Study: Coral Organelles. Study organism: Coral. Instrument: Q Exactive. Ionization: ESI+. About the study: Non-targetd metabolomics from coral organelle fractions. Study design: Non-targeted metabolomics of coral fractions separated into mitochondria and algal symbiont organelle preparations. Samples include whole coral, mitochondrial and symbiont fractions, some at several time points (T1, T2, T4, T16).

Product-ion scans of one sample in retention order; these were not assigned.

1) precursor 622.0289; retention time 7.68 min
125.992=1
248.978=1
267.938=1
269.933=1
287.949=1
289.942=1
290.924=1
291.942=1
331.954=3
351.959=1
352.945=1
353.953=1
373.962=1
391.976=1
393.971=4
394.972=1
395.968=1
413.976=3
415.973=2
455.990=3
457.982=1
475.993=4
477.988=7
478.990=1
540.006=17
541.006=2
558.018=5
622.029=100

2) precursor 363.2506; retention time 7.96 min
121.029=6
149.025=100
165.048=5
185.024=7
185.056=94
186.018=7
186.057=8
201.085=5
203.068=42
243.099=13
249.191=5
273.145=9
274.144=6
329.085=7
344.297=6

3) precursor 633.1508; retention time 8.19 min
123.085=4
182.095=5
184.889=5
195.066=4
223.064=9
224.985=5
225.038=7
225.063=4
227.041=4
239.117=4
285.010=6
286.009=4
286.969=5
287.004=4
299.077=4
301.068=8
355.069=10
356.062=5
356.101=6
357.068=11
359.022=5
361.018=8
362.046=5
374.078=4
375.107=4
376.248=9
431.089=6
633.151=100

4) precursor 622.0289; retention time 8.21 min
125.992=1
204.974=1
269.936=1
287.949=1
289.943=1
290.924=1
291.934=1
292.925=1
329.959=1
331.950=2
333.952=1
351.960=2
353.955=1
393.970=5
395.961=1
411.978=1
413.976=3
415.972=2
416.966=1
455.986=4
457.983=1
475.992=4
477.990=7
478.993=1
540.006=18
541.011=2
558.016=6
622.029=100

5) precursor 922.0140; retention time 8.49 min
172.019=6
178.896=6
185.061=7
190.904=6
282.829=6
284.816=6
285.807=6
341.083=7
359.159=5
381.297=6
384.725=5
400.720=7
473.332=7
922.015=100

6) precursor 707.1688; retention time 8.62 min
125.097=3
140.054=3
168.043=3
178.063=3
205.158=3
223.063=7
225.057=6
225.083=3
237.146=4
272.030=3
284.809=4
285.012=3
299.065=5
300.058=5
301.056=4
305.015=3
324.074=3
355.074=8
357.073=15
358.063=3
359.027=5
361.030=6
362.042=4
372.102=3
431.081=3
433.087=3
622.025=3
707.169=100

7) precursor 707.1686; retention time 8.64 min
149.044=3
150.038=2
165.083=2
167.056=3
184.888=2
189.013=2
223.068=3
224.064=8
225.054=5
226.044=2
227.041=2
266.998=2
284.803=2
285.002=2
286.012=2
297.085=2
299.065=4
300.058=2
301.063=3
302.056=2
355.072=2
356.072=8
357.068=7
359.071=3
360.033=5
361.016=3
362.028=2
707.168=100

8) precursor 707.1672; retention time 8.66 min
123.121=5
147.065=5
176.059=5
184.903=7
191.107=5
208.073=5
210.967=5
211.145=5
223.071=7
234.967=6
252.970=7
262.958=6
267.127=5
284.812=12
311.152=5
344.943=6
350.168=5
355.067=11
357.060=15
358.054=7
359.057=5
360.031=8
361.027=8
369.321=5
373.092=6
433.075=6
502.260=5
707.169=100

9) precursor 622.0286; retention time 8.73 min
125.993=1
204.975=1
247.932=1
269.934=1
287.945=1
288.934=1
289.943=1
290.928=1
329.957=1
331.952=2
351.959=1
352.944=1
353.955=1
371.967=1
393.969=4
413.976=2
415.972=2
416.960=1
455.987=3
457.981=1
475.993=4
477.988=7
478.986=1
540.005=17
541.010=2
558.018=5
559.019=1
622.029=100

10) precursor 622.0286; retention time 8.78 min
204.970=1
247.935=1
269.932=1
289.940=1
290.930=1
291.941=1
309.951=1
311.945=1
329.956=1
331.952=2
333.947=1
351.960=2
353.956=1
373.961=1
393.971=3
395.965=1
413.976=2
415.970=2
455.988=3
457.979=1
475.993=4
477.988=6
478.990=1
540.006=15
541.006=1
558.016=6
602.019=1
622.029=100

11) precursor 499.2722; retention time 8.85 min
114.090=5
141.126=7
176.066=5
214.189=4
423.290=6
497.375=8
499.275=100

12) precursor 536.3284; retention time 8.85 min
147.117=6
253.041=100
254.045=11
271.049=7
282.280=10
309.104=97
310.109=8
365.165=70
366.168=19
383.180=3
421.231=14
499.278=7

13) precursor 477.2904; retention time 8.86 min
147.120=6
195.020=3
253.042=100
254.044=13
271.055=5
309.104=50
310.105=7
365.164=19

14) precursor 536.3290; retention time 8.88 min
147.117=8
161.143=3
177.009=5
253.042=100
254.043=9
271.049=4
282.278=26
283.292=5
294.060=5
308.108=4
309.104=71
310.109=14
311.115=4
318.809=3
327.105=5
363.791=3
365.121=6
365.167=80
366.169=12
367.171=4
383.173=5
421.220=4

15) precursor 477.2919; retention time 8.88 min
140.900=3
147.116=17
148.120=10
155.018=4
166.120=3
171.015=4
218.041=4
252.975=4
253.041=100
253.994=3
254.046=18
255.050=4
271.056=4
272.066=3
293.134=3
309.070=9
309.107=38
310.100=5
365.124=4
365.167=14
366.180=4
370.105=3
433.370=4
457.293=4

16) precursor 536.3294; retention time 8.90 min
105.068=6
147.119=18
151.151=7
179.072=5
193.088=6
251.043=6
253.043=84
254.138=5
271.056=11
281.290=15
282.278=45
283.258=5
283.283=11
285.001=6
299.305=11
309.067=6
309.103=100
310.112=12
310.310=9
314.119=6
365.165=75
366.172=20
367.185=6
381.808=12
383.172=6
421.228=7
478.196=5
499.280=12

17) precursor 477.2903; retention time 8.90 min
107.963=5
131.084=7
133.109=8
153.068=5
171.010=6
174.034=7
177.009=8
190.081=5
190.900=5
191.071=7
252.136=6
253.041=100
264.859=5
270.861=5
307.113=16
309.102=37
310.072=5
327.128=9
347.147=7
365.162=17
434.033=5
475.403=8

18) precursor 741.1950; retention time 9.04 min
109.076=7
147.066=6
167.056=60
168.059=12
169.045=8
225.040=17
226.038=7
239.094=42
281.049=16
282.052=8
285.011=9
295.147=6
299.060=100
300.060=16
301.061=10
302.034=9
326.958=6
341.015=11
342.007=7
344.974=28
355.070=21
356.072=6
359.025=45
360.025=10
361.018=6
393.880=6
415.035=22
416.033=7

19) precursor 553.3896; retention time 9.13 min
239.090=3
313.096=6
313.178=100
314.182=12
315.183=4
550.627=11
551.628=3
553.395=27

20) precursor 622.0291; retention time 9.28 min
125.991=1
204.975=1
269.938=1
287.950=1
289.944=1
290.926=1
291.942=1
309.951=1
311.946=1
329.956=1
331.951=2
349.956=1
351.958=1
353.951=1
373.966=1
393.971=5
395.968=1
413.977=2
415.972=2
455.987=3
457.983=1
475.990=4
477.989=7
540.006=19
541.004=2
558.013=5
559.016=1
622.029=100

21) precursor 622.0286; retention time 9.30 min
125.995=1
204.973=1
247.932=1
269.935=1
287.948=1
289.941=1
290.926=1
291.939=1
329.957=1
331.952=3
333.953=1
351.961=2
353.957=1
373.964=1
391.971=1
393.968=4
413.974=3
415.970=2
455.987=4
457.983=1
475.993=4
477.989=6
478.990=1
540.006=15
541.001=2
558.017=6
559.021=1
622.028=100

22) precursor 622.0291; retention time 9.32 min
125.993=1
245.939=1
247.930=1
248.983=1
285.952=1
287.945=1
289.942=1
291.937=1
292.920=1
311.945=1
331.955=3
333.948=1
351.960=2
353.955=1
371.968=1
373.961=1
393.970=6
413.976=2
415.973=2
455.986=4
456.983=1
457.983=1
475.992=4
477.990=7
540.006=20
541.009=2
558.017=7
622.029=100

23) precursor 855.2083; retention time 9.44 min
190.870=7
190.898=17
198.983=7
207.043=8
223.058=8
224.065=15
225.059=11
281.054=10
282.049=9
285.004=15
287.012=8
288.004=8
300.056=25
301.055=11
355.062=42
356.065=30
357.070=28
359.028=24
360.036=14
361.034=17
371.096=13
384.182=7
415.041=9
429.102=17
431.091=7
432.083=8
506.112=8
855.218=100

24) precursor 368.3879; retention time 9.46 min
111.080=5
137.061=6
139.019=5
179.063=5
182.085=5
237.112=7
307.111=5
316.932=6
349.179=6
368.385=100

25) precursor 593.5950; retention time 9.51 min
95.091=4
126.058=4
150.101=5
165.050=4
184.890=5
190.903=9
192.078=5
193.081=4
253.261=4
259.130=4
282.279=6
282.833=4
284.979=4
289.060=4
309.322=21
310.308=100
311.272=5
311.310=17
312.318=4
326.146=5
327.338=25
338.323=6
343.269=4
367.121=7

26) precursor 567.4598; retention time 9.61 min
151.069=5
169.048=4
181.087=7
195.077=5
228.098=6
237.111=7
260.995=5
268.796=5
281.297=11
282.279=34
283.278=5
291.085=7
299.306=7
309.325=8
310.305=26
327.153=5
327.339=6
343.221=6
413.034=6
504.071=5
565.292=4
567.459=100

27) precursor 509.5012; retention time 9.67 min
126.062=8
177.095=5
208.887=5
209.077=6
226.224=5
253.257=6
254.248=97
255.197=6
255.251=21
256.258=5
272.286=5
281.288=19
282.275=100
283.280=14
300.327=5
310.307=7
312.156=5
318.794=5
339.134=5
353.204=5
363.795=5
426.795=5
451.340=5

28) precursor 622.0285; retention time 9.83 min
185.950=1
246.928=1
289.948=1
290.926=1
291.937=1
292.920=1
309.954=1
311.945=1
329.959=1
331.954=2
349.964=1
351.960=2
352.944=1
353.966=1
393.969=4
411.975=1
413.978=3
415.975=2
416.964=1
455.984=3
457.981=2
475.994=3
477.984=6
478.986=1
540.006=18
541.007=2
558.015=7
622.028=100

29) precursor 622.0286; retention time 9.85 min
168.001=1
204.974=1
226.974=1
269.936=2
287.948=1
289.941=2
290.007=1
290.931=1
291.934=1
311.941=1
331.951=5
333.944=1
349.964=1
351.957=2
393.971=5
395.967=1
413.969=2
415.970=4
455.984=4
457.981=1
475.992=4
477.988=7
478.983=1
539.906=1
540.003=18
541.007=3
558.018=5
622.029=100

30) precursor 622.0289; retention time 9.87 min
123.996=1
125.993=1
245.937=2
247.926=2
269.932=1
287.948=2
289.944=1
291.944=1
331.951=3
332.944=1
334.944=1
351.961=2
353.949=1
373.960=1
391.982=1
393.971=4
395.976=1
413.981=3
415.971=4
455.986=5
457.980=1
475.992=4
477.987=7
478.997=1
540.004=18
541.008=2
558.016=7
622.028=100
